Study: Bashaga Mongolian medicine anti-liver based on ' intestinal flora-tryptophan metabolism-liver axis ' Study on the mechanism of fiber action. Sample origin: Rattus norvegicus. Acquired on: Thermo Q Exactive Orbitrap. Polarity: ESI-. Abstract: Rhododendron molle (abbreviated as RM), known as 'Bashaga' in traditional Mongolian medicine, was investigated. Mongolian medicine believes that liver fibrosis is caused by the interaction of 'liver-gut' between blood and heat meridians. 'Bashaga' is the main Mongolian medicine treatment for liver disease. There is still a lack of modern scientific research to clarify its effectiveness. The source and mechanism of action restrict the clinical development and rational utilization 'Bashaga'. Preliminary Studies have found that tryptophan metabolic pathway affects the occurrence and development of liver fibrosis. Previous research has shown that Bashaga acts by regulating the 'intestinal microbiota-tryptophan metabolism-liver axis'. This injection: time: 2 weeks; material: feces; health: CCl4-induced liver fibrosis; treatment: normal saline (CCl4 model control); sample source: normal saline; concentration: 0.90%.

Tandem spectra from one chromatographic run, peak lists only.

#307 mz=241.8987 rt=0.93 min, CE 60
61.9869|211; 103.9190|999

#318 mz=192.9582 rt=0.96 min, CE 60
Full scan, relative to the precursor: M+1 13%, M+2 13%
61.9869|999; 101.9234|27

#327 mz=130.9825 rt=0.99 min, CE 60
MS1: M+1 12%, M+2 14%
58.9975|33; 61.9870|475; 74.9924|999; 75.9930|119; 102.9872|164; 120.9085|22

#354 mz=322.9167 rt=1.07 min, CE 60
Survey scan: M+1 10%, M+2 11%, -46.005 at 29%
61.9869|999; 92.3418|24

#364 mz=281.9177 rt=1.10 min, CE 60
51.3806|166; 57.4665|190; 61.9868|999; 64.2835|206; 78.9301|221; 84.8743|198; 88.2588|250; 92.3426|252; 100.7430|225; 101.7880|220

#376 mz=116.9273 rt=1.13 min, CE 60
99.9245|999; 100.9245|81; 116.9272|128

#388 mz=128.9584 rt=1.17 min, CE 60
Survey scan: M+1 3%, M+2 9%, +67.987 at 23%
61.9869|999; 92.3437|22

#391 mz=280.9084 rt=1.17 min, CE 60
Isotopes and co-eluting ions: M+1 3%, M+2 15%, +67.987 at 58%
61.9870|999; 74.2046|107; 80.4913|129; 84.5858|105; 92.3388|125; 92.3441|190; 137.2839|119; 141.3638|116; 169.5937|127; 219.9265|121

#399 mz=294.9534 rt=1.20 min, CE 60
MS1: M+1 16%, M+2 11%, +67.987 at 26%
52.4706|90; 67.0482|81; 68.4355|103; 70.2257|116; 85.3284|101; 91.0040|99; 92.3433|467; 102.9872|999; 114.1577|116; 116.3632|106; 150.6358|125; 164.3065|112; 178.2674|102

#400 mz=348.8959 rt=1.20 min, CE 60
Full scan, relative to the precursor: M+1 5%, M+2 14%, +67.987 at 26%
61.9868|613; 65.6031|568; 87.6541|501; 92.3429|999; 147.1936|494

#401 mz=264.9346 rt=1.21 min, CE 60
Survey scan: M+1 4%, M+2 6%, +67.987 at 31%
61.9868|999; 98.6070|885; 174.8925|876; 192.8154|795

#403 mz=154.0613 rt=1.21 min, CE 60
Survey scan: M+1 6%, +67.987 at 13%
79.9560|263; 80.0365|282; 81.0443|271; 93.0443|999; 114.9793|177

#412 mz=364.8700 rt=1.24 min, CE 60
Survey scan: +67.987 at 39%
61.0765|808; 84.0069|903; 296.2975|999; 331.1003|902

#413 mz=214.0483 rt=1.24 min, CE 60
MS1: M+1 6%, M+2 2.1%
78.9576|999; 144.0077|21

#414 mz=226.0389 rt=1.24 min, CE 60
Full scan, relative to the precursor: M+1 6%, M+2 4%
79.9558|86; 80.9638|999; 102.9871|21

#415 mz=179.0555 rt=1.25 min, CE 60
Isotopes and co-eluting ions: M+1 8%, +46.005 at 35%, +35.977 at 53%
56.9019|71; 59.0125|999; 62.0411|70; 63.0479|97; 71.0123|133; 119.9881|86; 130.1620|90

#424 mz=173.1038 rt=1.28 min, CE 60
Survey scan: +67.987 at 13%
78.9577|345; 122.9269|227; 127.8693|335; 128.8766|962; 131.0812|999; 154.9459|511

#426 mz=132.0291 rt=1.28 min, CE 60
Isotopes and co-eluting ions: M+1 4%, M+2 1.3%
57.5003|88; 71.0123|747; 81.2610|101; 88.0392|999; 92.3414|252; 98.6751|117

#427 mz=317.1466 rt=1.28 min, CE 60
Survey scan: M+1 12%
67.0288|999; 69.9667|683; 79.9557|850; 88.1008|760; 112.9399|838

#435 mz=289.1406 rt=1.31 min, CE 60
57.9085|681; 63.9513|687; 78.9172|824; 78.9576|999; 90.1184|755; 137.8329|852; 219.9081|757; 286.1981|778

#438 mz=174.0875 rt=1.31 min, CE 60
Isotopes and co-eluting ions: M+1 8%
108.0502|52; 130.8745|56; 131.0815|999; 151.8925|52

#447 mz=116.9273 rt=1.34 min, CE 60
99.9244|999; 100.9245|99; 116.9272|158

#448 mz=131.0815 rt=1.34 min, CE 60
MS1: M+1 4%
65.0965|491; 71.0122|712; 88.0389|999; 126.9202|543

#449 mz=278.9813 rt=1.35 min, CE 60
63.0308|495; 79.9557|499; 80.9634|999; 204.0094|509; 260.2142|575

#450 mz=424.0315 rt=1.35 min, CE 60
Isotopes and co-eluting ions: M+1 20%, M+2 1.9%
57.6957|788; 78.8332|899; 96.6958|905; 106.5455|982; 138.9482|949; 209.3958|960; 265.2324|999

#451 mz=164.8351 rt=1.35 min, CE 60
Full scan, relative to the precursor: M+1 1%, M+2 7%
59.8548|112; 61.9868|564; 65.6798|107; 69.2425|115; 71.1162|119; 71.2362|139; 79.9559|225; 89.5834|122; 101.3201|121; 146.5552|122; 151.6659|127; 164.8353|999

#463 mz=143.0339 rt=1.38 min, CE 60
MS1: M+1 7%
79.9559|999; 85.0273|228; 92.9547|176; 99.1233|179

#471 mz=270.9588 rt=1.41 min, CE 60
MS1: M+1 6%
71.0361|118; 79.9559|999; 80.9637|752; 85.9098|132; 96.9595|151; 241.8838|144

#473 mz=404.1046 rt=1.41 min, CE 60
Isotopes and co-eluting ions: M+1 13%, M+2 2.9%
61.9869|999

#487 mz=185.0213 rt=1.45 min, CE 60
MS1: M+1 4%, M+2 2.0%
61.9870|41; 78.9576|999; 110.9840|39

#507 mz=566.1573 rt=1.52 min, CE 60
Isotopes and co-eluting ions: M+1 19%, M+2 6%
61.9869|999

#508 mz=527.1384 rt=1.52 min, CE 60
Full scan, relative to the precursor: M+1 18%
67.9156|42; 78.9576|999; 110.9838|82; 158.9435|55; 186.9836|49; 276.2802|53; 287.9688|49; 303.3467|55; 336.3744|49; 434.9481|52; 455.7292|62

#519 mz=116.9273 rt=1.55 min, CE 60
99.9244|999; 100.9245|72; 116.9272|162

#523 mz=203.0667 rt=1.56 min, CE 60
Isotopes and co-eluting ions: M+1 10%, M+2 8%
50.3184|168; 50.3207|154; 60.8445|178; 79.9558|999; 92.3422|364; 119.7625|240; 126.7745|200

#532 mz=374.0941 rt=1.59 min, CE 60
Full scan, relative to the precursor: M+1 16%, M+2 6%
61.9870|999; 77.9412|87; 79.9555|85; 140.1381|81; 158.1721|80; 352.2116|102

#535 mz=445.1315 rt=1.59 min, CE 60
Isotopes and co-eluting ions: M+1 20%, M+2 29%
55.7295|81; 61.9870|999; 77.6883|98; 91.5242|92; 92.3455|213; 126.5509|112; 141.2897|111; 151.1619|94; 159.3975|100; 220.0343|100; 259.4780|113

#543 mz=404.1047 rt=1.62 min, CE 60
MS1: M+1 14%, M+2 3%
61.9869|999

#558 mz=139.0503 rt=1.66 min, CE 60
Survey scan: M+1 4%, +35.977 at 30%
55.9465|75; 79.9557|167; 80.0366|999; 95.0601|199; 129.1606|108

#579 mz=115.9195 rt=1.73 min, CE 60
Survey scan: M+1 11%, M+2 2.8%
99.9244|999

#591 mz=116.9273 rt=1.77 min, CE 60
99.9244|999; 100.9245|85; 116.9272|165
